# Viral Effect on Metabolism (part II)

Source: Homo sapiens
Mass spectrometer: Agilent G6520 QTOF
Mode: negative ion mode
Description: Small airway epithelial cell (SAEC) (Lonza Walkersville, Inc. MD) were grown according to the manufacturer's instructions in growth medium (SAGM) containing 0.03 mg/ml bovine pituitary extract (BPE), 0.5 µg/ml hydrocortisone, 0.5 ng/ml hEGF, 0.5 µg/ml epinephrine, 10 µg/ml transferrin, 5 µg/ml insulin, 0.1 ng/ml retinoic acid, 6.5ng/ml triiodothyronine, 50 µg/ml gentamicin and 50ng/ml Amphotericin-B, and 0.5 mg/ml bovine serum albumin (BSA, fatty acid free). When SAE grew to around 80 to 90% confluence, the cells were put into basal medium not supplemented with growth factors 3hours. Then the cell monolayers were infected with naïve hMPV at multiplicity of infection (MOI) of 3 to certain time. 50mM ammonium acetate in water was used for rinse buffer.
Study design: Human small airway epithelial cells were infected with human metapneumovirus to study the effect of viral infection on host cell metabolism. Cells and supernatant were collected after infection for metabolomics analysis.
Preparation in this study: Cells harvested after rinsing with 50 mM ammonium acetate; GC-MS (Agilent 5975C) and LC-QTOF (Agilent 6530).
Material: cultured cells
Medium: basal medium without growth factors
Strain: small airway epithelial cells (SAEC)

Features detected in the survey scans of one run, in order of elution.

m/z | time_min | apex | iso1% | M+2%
402.240 | 1.79 | 1.9e3 | - | -
554.318 | 1.79 | 1.7e3 | - | -
497.280 | 1.81 | 4.6e3 | - | -
471.274 | 1.81 | 4.6e3 | - | -
514.298 | 1.81 | 4.6e3 | - | -
495.287 | 1.81 | 4.1e3 | - | -
531.293 | 1.81 | 4.0e3 | - | -
291.217 | 1.81 | 3.8e3 | - | -
603.349 | 1.81 | 3.8e3 | - | -
511.304 | 1.81 | 3.7e3 | - | -
274.057 | 1.81 | 3.7e3 | - | -
500.273 | 1.81 | 3.6e3 | - | -
574.318 | 1.81 | 3.5e3 | - | -
289.075 | 1.81 | 3.5e3 | - | -
345.092 | 1.81 | 3.4e3 | - | -
556.326 | 1.81 | 3.4e3 | - | -
392.244 | 1.81 | 3.3e3 | - | -
303.220 | 1.81 | 3.1e3 | - | -
540.314 | 1.81 | 3.1e3 | - | -
456.261 | 1.81 | 2.9e3 | - | -
405.223 | 1.81 | 2.6e3 | - | -
351.222 | 1.81 | 2.6e3 | - | -
618.349 | 1.81 | 2.4e3 | - | -
156.953 | 1.81 | 2.3e3 | - | -
664.365 | 1.81 | 2.3e3 | - | -
195.046 | 1.81 | 2.3e3 | - | -
363.208 | 1.81 | 2.1e3 | - | -
555.309 | 1.81 | 2.1e3 | - | -
451.300 | 1.81 | 2.1e3 | - | -
400.238 | 1.81 | 2.1e3 | - | -
382.200 | 1.81 | 2.1e3 | - | -
525.302 | 1.81 | 2.0e3 | - | -
387.207 | 1.81 | 2.0e3 | - | -
145.035 | 1.81 | 2.0e3 | - | -
679.379 | 1.81 | 2.0e3 | - | -
358.157 | 1.81 | 1.9e3 | - | -
481.288 | 1.81 | 1.8e3 | - | -
415.172 | 1.81 | 1.8e3 | - | -
570.321 | 1.81 | 1.8e3 | - | -
117.001 | 1.81 | 1.7e3 | - | -
472.259 | 1.82 | 5.5e3 | - | -
497.284 | 1.82 | 5.0e3 | - | -
494.291 | 1.82 | 4.9e3 | - | -
192.073 | 1.82 | 4.3e3 | - | -
323.203 | 1.82 | 4.2e3 | - | -
499.289 | 1.82 | 4.2e3 | - | -
637.361 | 1.82 | 3.6e3 | - | -
543.303 | 1.82 | 3.6e3 | - | -
457.285 | 1.82 | 3.4e3 | - | -
537.328 | 1.82 | 3.3e3 | - | -
196.998 | 1.82 | 3.1e3 | - | -
530.303 | 1.82 | 3.1e3 | - | -
544.310 | 1.82 | 2.7e3 | - | -
373.227 | 1.82 | 2.6e3 | - | -
333.178 | 1.82 | 2.5e3 | - | -
467.303 | 1.82 | 2.2e3 | - | -
366.236 | 1.82 | 1.9e3 | - | -
401.206 | 1.82 | 1.8e3 | - | -
301.237 | 1.84 | 5.5e3 | - | -
503.290 | 1.84 | 5.2e3 | - | -
381.190 | 1.84 | 4.5e3 | - | -
583.358 | 1.84 | 4.4e3 | - | -
337.214 | 1.84 | 3.8e3 | - | -
450.311 | 1.84 | 3.6e3 | - | -
330.984 | 1.84 | 3.1e3 | - | -
138.945 | 1.84 | 2.9e3 | - | -
299.228 | 1.84 | 2.7e3 | - | -
313.228 | 1.84 | 2.5e3 | - | -
519.304 | 1.84 | 2.5e3 | - | -
232.181 | 1.84 | 2.5e3 | - | -
235.113 | 1.84 | 2.3e3 | - | -
134.975 | 1.84 | 2.2e3 | - | -
344.277 | 1.84 | 2.0e3 | - | -
601.360 | 1.84 | 1.9e3 | - | -
178.987 | 1.84 | 1.8e3 | - | -
311.191 | 1.84 | 1.7e3 | - | -
347.216 | 1.86 | 4.4e3 | - | -
204.916 | 1.86 | 3.8e3 | - | -
217.008 | 1.86 | 3.7e3 | - | -
325.198 | 1.86 | 3.4e3 | - | -
254.962 | 1.86 | 1.9e3 | - | -
682.588 | 1.86 | 1.8e3 | - | -
734.533 | 1.87 | 4.2e3 | 74 | 93
174.958 | 1.87 | 2.6e3 | - | -
494.301 | 1.89 | 3.1e3 | - | -
738.508 | 1.89 | 2.0e3 | - | -
570.469 | 1.89 | 1.9e3 | - | -
365.228 | 1.91 | 4.8e3 | - | -
259.226 | 1.91 | 2.8e3 | - | -
471.284 | 1.91 | 2.4e3 | - | -
451.310 | 1.91 | 2.0e3 | - | -
639.349 | 1.91 | 2.0e3 | - | -
511.316 | 1.92 | 4.5e3 | - | -
535.493 | 1.92 | 2.7e3 | - | -
60.994 | 1.92 | 2.7e3 | - | -
700.548 | 1.92 | 2.6e3 | - | -
795.544 | 1.92 | 1.8e3 | - | -
445.292 | 1.94 | 3.9e3 | - | -
814.557 | 1.94 | 2.9e3 | 61 | -
620.596 | 1.94 | 2.1e3 | - | -
305.264 | 1.94 | 2.1e3 | - | -
508.473 | 1.96 | 4.1e3 | 39 | -
309.256 | 1.96 | 3.7e3 | - | -
842.586 | 1.96 | 3.5e3 | 56 | -
405.320 | 1.96 | 3.4e3 | - | -
644.597 | 1.96 | 3.1e3 | - | -
759.567 | 1.96 | 2.8e3 | - | -
477.338 | 1.96 | 2.7e3 | - | -
492.873 | 1.96 | 2.5e3 | - | -
483.133 | 1.96 | 1.8e3 | - | -
618.579 | 1.96 | 1.7e3 | - | -
273.242 | 1.97 | 4.5e3 | - | -
401.321 | 1.97 | 3.6e3 | - | -
405.316 | 1.97 | 3.6e3 | - | -
802.588 | 1.97 | 3.4e3 | 57 | -
780.569 | 1.97 | 3.2e3 | - | -
510.487 | 1.97 | 3.0e3 | 45 | -
375.308 | 1.97 | 2.5e3 | - | -
767.528 | 1.97 | 2.2e3 | 58 | -
758.563 | 1.97 | 2.2e3 | - | -
860.604 | 1.97 | 2.0e3 | - | -
826.533 | 1.97 | 1.7e3 | - | -
488.882 | 1.97 | 1.7e3 | - | -
186.975 | 1.99 | 4.8e3 | - | -
648.628 | 1.99 | 4.7e3 | 46 | -
832.585 | 1.99 | 3.4e3 | 50 | 91
490.878 | 1.99 | 3.2e3 | - | -
240.063 | 1.99 | 2.8e3 | - | -
297.048 | 1.99 | 2.8e3 | - | -
149.008 | 1.99 | 2.7e3 | - | -
699.513 | 1.99 | 2.7e3 | - | -
426.878 | 1.99 | 2.5e3 | - | -
750.551 | 1.99 | 2.1e3 | - | -
168.968 | 1.99 | 1.9e3 | - | -
803.582 | 1.99 | 1.8e3 | - | -
428.873 | 2.01 | 5.2e3 | - | -
430.870 | 2.01 | 4.4e3 | - | -
597.520 | 2.01 | 3.1e3 | - | -
616.468 | 2.01 | 3.0e3 | 47 | -
354.854 | 2.01 | 2.6e3 | - | -
671.464 | 2.01 | 2.5e3 | - | -
366.110 | 2.01 | 2.5e3 | - | -
830.603 | 2.01 | 2.3e3 | - | -
529.160 | 2.01 | 2.3e3 | - | -
1069.306 | 2.01 | 2.2e3 | - | -
697.480 | 2.01 | 2.1e3 | - | -
316.906 | 2.01 | 2.1e3 | - | -
741.183 | 2.02 | 4.3e3 | - | -
503.163 | 2.02 | 3.5e3 | - | -
299.118 | 2.02 | 2.9e3 | - | -
461.047 | 2.02 | 2.7e3 | - | -
166.049 | 2.02 | 2.7e3 | - | -
706.632 | 2.02 | 2.4e3 | - | -
390.814 | 2.02 | 2.1e3 | - | -
91.024 | 2.02 | 2.1e3 | - | -
432.867 | 2.02 | 2.1e3 | - | -
730.533 | 2.02 | 2.0e3 | - | -
318.903 | 2.02 | 2.0e3 | - | -
242.179 | 2.04 | 4.0e3 | - | -
743.170 | 2.04 | 3.8e3 | 40 | -
426.875 | 2.04 | 2.6e3 | - | -
459.376 | 2.04 | 2.0e3 | - | -
504.890 | 2.04 | 1.8e3 | - | -
308.295 | 2.04 | 1.8e3 | - | -
387.307 | 2.04 | 1.8e3 | - | -
521.172 | 2.06 | 3.4e3 | - | -
101.025 | 2.06 | 3.4e3 | - | -
386.818 | 2.06 | 2.5e3 | - | -
765.158 | 2.06 | 2.1e3 | - | -
488.888 | 2.06 | 1.8e3 | - | -
539.142 | 2.06 | 1.8e3 | - | -
473.219 | 2.07 | 5.3e3 | - | -
439.077 | 2.07 | 4.2e3 | - | -
71.015 | 2.07 | 3.1e3 | - | -
749.171 | 2.07 | 2.4e3 | - | -
401.056 | 2.09 | 5.6e3 | - | -
543.155 | 2.09 | 3.6e3 | - | -
85.030 | 2.09 | 3.5e3 | - | -
599.509 | 2.09 | 3.4e3 | 46 | 65
385.164 | 2.09 | 3.0e3 | - | -
115.041 | 2.09 | 2.0e3 | - | -
407.056 | 2.11 | 2.8e3 | - | -
233.179 | 2.11 | 2.2e3 | - | -
148.041 | 2.11 | 1.9e3 | - | -
387.113 | 2.11 | 1.8e3 | - | -
135.047 | 2.11 | 1.8e3 | - | -
388.816 | 2.12 | 2.8e3 | - | -
802.631 | 2.12 | 2.4e3 | - | -
881.025 | 2.12 | 1.9e3 | - | -
201.037 | 2.12 | 1.7e3 | - | -
585.133 | 2.14 | 2.1e3 | - | -
421.050 | 2.14 | 1.8e3 | - | -
473.225 | 2.16 | 5.3e3 | - | -
180.061 | 2.16 | 2.3e3 | - | -
131.034 | 2.16 | 2.0e3 | - | -
629.246 | 2.17 | 4.9e3 | 35 | -
185.117 | 2.17 | 4.3e3 | - | -
439.084 | 2.17 | 2.1e3 | - | -
329.218 | 2.19 | 3.9e3 | - | -
201.113 | 2.19 | 3.7e3 | - | -
165.979 | 2.19 | 2.1e3 | - | -
483.131 | 2.19 | 1.8e3 | - | -
211.129 | 2.19 | 1.7e3 | - | -
301.205 | 2.21 | 4.7e3 | - | -
629.253 | 2.21 | 4.5e3 | 38 | -
215.155 | 2.21 | 3.7e3 | - | -
115.076 | 2.21 | 3.6e3 | - | -
173.081 | 2.21 | 3.3e3 | - | -
286.102 | 2.21 | 2.3e3 | - | -
185.152 | 2.22 | 5.1e3 | - | -
173.116 | 2.22 | 4.1e3 | - | -
229.157 | 2.22 | 3.3e3 | - | -
129.091 | 2.22 | 2.9e3 | - | -
337.320 | 2.22 | 2.8e3 | - | -
181.067 | 2.22 | 2.5e3 | - | -
131.071 | 2.22 | 2.4e3 | - | -
259.178 | 2.22 | 2.2e3 | - | -
163.060 | 2.22 | 1.7e3 | - | -
277.143 | 2.24 | 5.4e3 | - | -
187.131 | 2.24 | 4.3e3 | - | -
137.030 | 2.24 | 3.8e3 | - | -
272.225 | 2.24 | 3.6e3 | - | -
309.273 | 2.24 | 3.2e3 | - | -
425.256 | 2.24 | 2.5e3 | - | -
145.085 | 2.24 | 2.4e3 | - | -
129.055 | 2.24 | 2.1e3 | - | -
159.065 | 2.24 | 2.0e3 | - | -
367.355 | 2.26 | 4.2e3 | - | -
250.147 | 2.26 | 3.6e3 | - | -
205.090 | 2.26 | 3.5e3 | - | -
159.102 | 2.26 | 3.1e3 | - | -
201.145 | 2.26 | 3.1e3 | - | -
381.369 | 2.26 | 2.7e3 | - | -
431.144 | 2.26 | 2.5e3 | - | -
145.050 | 2.26 | 2.3e3 | - | -
303.038 | 2.26 | 1.9e3 | - | -
319.153 | 2.27 | 4.6e3 | - | -
234.033 | 2.27 | 3.8e3 | - | -
320.021 | 2.27 | 3.1e3 | - | -
379.241 | 2.27 | 3.0e3 | - | -
337.315 | 2.27 | 2.5e3 | - | -
587.353 | 2.27 | 2.2e3 | - | -
181.001 | 2.27 | 1.9e3 | - | -
210.019 | 2.27 | 1.8e3 | - | -
591.175 | 2.29 | 5.6e3 | 30 | -
559.332 | 2.29 | 5.3e3 | 44 | -
366.105 | 2.29 | 5.2e3 | - | -
597.292 | 2.29 | 5.1e3 | 39 | -
613.321 | 2.29 | 4.6e3 | - | -
242.087 | 2.29 | 4.4e3 | - | -
306.006 | 2.29 | 4.1e3 | - | -
551.211 | 2.29 | 4.1e3 | - | -
352.215 | 2.29 | 3.9e3 | - | -
289.083 | 2.29 | 3.9e3 | - | -
393.156 | 2.29 | 3.9e3 | - | -
367.226 | 2.29 | 3.2e3 | - | -
252.065 | 2.29 | 3.1e3 | - | -
539.169 | 2.29 | 3.1e3 | - | -
367.119 | 2.29 | 2.5e3 | - | -
583.213 | 2.29 | 2.5e3 | - | -
353.336 | 2.29 | 2.4e3 | - | -
603.173 | 2.29 | 2.2e3 | - | -
195.064 | 2.29 | 2.1e3 | - | -
493.075 | 2.29 | 2.0e3 | - | -
396.150 | 2.29 | 2.0e3 | - | -
657.289 | 2.29 | 1.8e3 | - | -
407.177 | 2.29 | 1.8e3 | - | -
575.267 | 2.29 | 1.8e3 | - | -
394.144 | 2.29 | 1.8e3 | - | -
641.339 | 2.29 | 1.8e3 | - | -
615.306 | 2.29 | 1.7e3 | - | -
599.302 | 2.31 | 5.5e3 | 39 | 35
381.234 | 2.31 | 5.3e3 | - | -
335.189 | 2.31 | 4.7e3 | - | -
280.156 | 2.31 | 4.6e3 | - | -
349.235 | 2.31 | 4.6e3 | - | -
639.278 | 2.31 | 4.2e3 | - | -
495.154 | 2.31 | 4.1e3 | - | -
663.328 | 2.31 | 4.1e3 | 50 | -
567.180 | 2.31 | 4.0e3 | 35 | -
525.156 | 2.31 | 3.6e3 | - | -
197.043 | 2.31 | 3.1e3 | - | -
345.153 | 2.31 | 2.9e3 | - | -
463.181 | 2.31 | 2.8e3 | - | -
465.048 | 2.31 | 2.6e3 | - | -
1034.991 | 2.31 | 2.6e3 | - | -
409.169 | 2.31 | 2.1e3 | - | -
220.021 | 2.31 | 2.0e3 | - | -
689.287 | 2.31 | 2.0e3 | - | -
156.057 | 2.31 | 2.0e3 | - | -
439.115 | 2.31 | 2.0e3 | - | -
956.974 | 2.31 | 1.8e3 | - | -
504.232 | 2.31 | 1.8e3 | - | -
667.298 | 2.32 | 5.5e3 | 42 | -
365.115 | 2.32 | 5.3e3 | - | -
319.150 | 2.32 | 5.0e3 | - | -
324.204 | 2.32 | 4.9e3 | - | -
128.035 | 2.32 | 4.2e3 | - | -
199.042 | 2.32 | 3.8e3 | - | -
465.304 | 2.32 | 3.2e3 | - | -
397.223 | 2.32 | 3.1e3 | - | -
380.086 | 2.32 | 3.0e3 | - | -
395.155 | 2.32 | 2.7e3 | - | -
396.240 | 2.32 | 2.4e3 | - | -
867.004 | 2.32 | 1.8e3 | - | -
165.028 | 2.34 | 5.0e3 | - | -
1176.235 | 2.34 | 3.7e3 | 47 | -
116.928 | 2.34 | 2.7e3 | - | -
1015.985 | 2.36 | 3.1e3 | 36 | -
957.969 | 2.36 | 3.0e3 | - | -
882.996 | 2.36 | 2.8e3 | - | -
187.097 | 2.37 | 4.5e3 | - | -
830.605 | 2.37 | 3.9e3 | - | -
737.533 | 2.37 | 3.6e3 | - | -
752.539 | 2.37 | 3.5e3 | - | -
698.550 | 2.37 | 3.3e3 | - | -
736.525 | 2.37 | 3.0e3 | - | -
735.539 | 2.37 | 2.7e3 | - | -
671.466 | 2.37 | 2.7e3 | - | -
832.604 | 2.37 | 2.6e3 | - | -
814.560 | 2.37 | 2.3e3 | - | -
834.600 | 2.37 | 2.2e3 | - | -
730.532 | 2.37 | 1.9e3 | - | -
727.994 | 2.37 | 1.8e3 | - | -
759.565 | 2.39 | 4.7e3 | 56 | -
842.588 | 2.39 | 4.2e3 | - | -
616.469 | 2.39 | 4.2e3 | 41 | -
802.581 | 2.39 | 4.0e3 | 57 | -
554.342 | 2.39 | 2.5e3 | - | -
734.537 | 2.39 | 2.5e3 | - | -
716.532 | 2.39 | 1.7e3 | - | -
433.293 | 2.41 | 4.1e3 | - | -
439.077 | 2.42 | 5.7e3 | - | -
275.220 | 2.42 | 4.2e3 | - | -
347.174 | 2.42 | 2.2e3 | - | -
461.049 | 2.42 | 2.1e3 | - | -
356.104 | 2.44 | 2.4e3 | - | -
296.082 | 2.44 | 1.9e3 | - | -
483.132 | 2.44 | 1.7e3 | - | -
529.159 | 2.47 | 4.7e3 | - | -
366.111 | 2.47 | 4.0e3 | - | -
180.059 | 2.47 | 2.6e3 | - | -
636.299 | 2.47 | 2.5e3 | - | -
244.985 | 2.47 | 1.9e3 | - | -
503.162 | 2.49 | 1.8e3 | - | -
194.940 | 2.51 | 2.3e3 | - | -
844.945 | 2.51 | 2.1e3 | - | -
743.169 | 2.51 | 2.0e3 | - | -
131.031 | 2.51 | 1.9e3 | - | -
1092.658 | 2.52 | 2.8e3 | 56 | -
1084.654 | 2.54 | 4.3e3 | 69 | 44
1066.642 | 2.54 | 3.7e3 | 57 | -
521.171 | 2.54 | 2.7e3 | - | -
1094.674 | 2.54 | 2.7e3 | 55 | -
780.583 | 2.54 | 2.7e3 | - | -
774.542 | 2.54 | 2.6e3 | 55 | -
397.137 | 2.54 | 2.0e3 | - | -
1090.643 | 2.54 | 2.0e3 | 58 | -
794.562 | 2.54 | 1.7e3 | - | -
764.525 | 2.56 | 4.2e3 | 60 | -
746.524 | 2.56 | 3.6e3 | 53 | -
1068.658 | 2.56 | 3.0e3 | 60 | -
1064.629 | 2.56 | 2.2e3 | 64 | -
720.496 | 2.57 | 2.8e3 | 55 | -
738.508 | 2.59 | 4.2e3 | 46 | -
407.057 | 2.59 | 1.9e3 | - | -
289.076 | 2.61 | 2.5e3 | - | -
712.492 | 2.62 | 5.3e3 | 43 | -
1056.623 | 2.62 | 3.9e3 | 66 | -
403.136 | 2.62 | 1.9e3 | - | -
194.057 | 2.62 | 1.7e3 | - | -
670.480 | 2.64 | 3.4e3 | 43 | -
660.459 | 2.64 | 2.9e3 | 49 | -
423.110 | 2.66 | 5.6e3 | - | -
397.141 | 2.66 | 2.0e3 | - | -
383.118 | 2.66 | 1.9e3 | - | -
1014.611 | 2.67 | 4.5e3 | 59 | 32
1040.628 | 2.67 | 3.5e3 | 58 | -
365.106 | 2.67 | 3.3e3 | - | -
1058.634 | 2.67 | 3.2e3 | - | -
644.464 | 2.67 | 2.9e3 | 49 | -
194.062 | 2.67 | 2.3e3 | - | -
1030.606 | 2.67 | 2.0e3 | 69 | -
409.275 | 2.69 | 2.6e3 | - | -
395.259 | 2.69 | 2.5e3 | - | -
269.045 | 2.69 | 1.8e3 | - | -
483.132 | 2.69 | 1.7e3 | - | -
243.062 | 2.71 | 2.5e3 | - | -
423.292 | 2.71 | 2.2e3 | - | -
286.048 | 2.71 | 2.1e3 | - | -
390.813 | 2.71 | 1.7e3 | - | -
279.132 | 2.72 | 3.0e3 | - | -
472.180 | 2.72 | 2.5e3 | - | -
173.958 | 2.72 | 2.5e3 | - | -
201.037 | 2.72 | 1.9e3 | - | -
401.056 | 2.74 | 4.1e3 | - | -
794.949 | 2.74 | 3.8e3 | - | -
543.155 | 2.74 | 2.8e3 | - | -
307.162 | 2.74 | 2.7e3 | - | -
174.959 | 2.74 | 2.2e3 | - | -
